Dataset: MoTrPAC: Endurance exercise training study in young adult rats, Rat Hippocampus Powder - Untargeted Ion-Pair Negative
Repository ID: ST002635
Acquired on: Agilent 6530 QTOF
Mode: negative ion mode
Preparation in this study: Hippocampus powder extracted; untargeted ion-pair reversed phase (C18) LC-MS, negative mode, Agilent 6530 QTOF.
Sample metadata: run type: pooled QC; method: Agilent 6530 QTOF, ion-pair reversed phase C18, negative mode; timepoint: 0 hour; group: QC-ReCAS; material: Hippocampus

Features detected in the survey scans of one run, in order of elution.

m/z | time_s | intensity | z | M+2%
793.569 | 1039 | 2.7e3 | - | -
812.510 | 1040 | 1.3e3 | - | -
472.347 | 1040 | 1.3e3 | - | -
833.544 | 1040 | 9.9e2 | - | -
914.593 | 1041 | 2.1e3 | - | -
803.619 | 1041 | 1.6e3 | - | -
653.597 | 1041 | 1.3e3 | - | -
815.541 | 1041 | 1.1e3 | - | -
971.587 | 1041 | 9.3e2 | - | -
749.560 | 1041 | 8.9e2 | - | -
822.504 | 1041 | 8.3e2 | - | -
818.592 | 1042 | 2.1e3 | - | -
766.549 | 1042 | 1.8e3 | - | -
960.597 | 1043 | 9.3e2 | - | -
821.563 | 1044 | 2.4e3 | - | -
382.258 | 1044 | 1.1e3 | - | -
871.580 | 1045 | 3.4e3 | - | -
706.551 | 1045 | 2.5e3 | - | -
796.547 | 1045 | 1.3e3 | - | -
850.644 | 1045 | 1.3e3 | - | -
477.957 | 1045 | 1.1e3 | - | -
972.557 | 1046 | 3.5e3 | - | -
861.565 | 1046 | 2.3e3 | - | -
892.597 | 1046 | 2.1e3 | - | -
775.559 | 1046 | 1.0e3 | - | -
834.651 | 1046 | 9.0e2 | - | -
298.283 | 1046 | 8.5e2 | - | -
413.328 | 1047 | 2.5e3 | - | -
1142.510 | 1047 | 1.5e3 | - | -
930.535 | 1047 | 1.4e3 | - | -
867.587 | 1048 | 3.0e3 | - | -
912.584 | 1048 | 2.7e3 | - | -
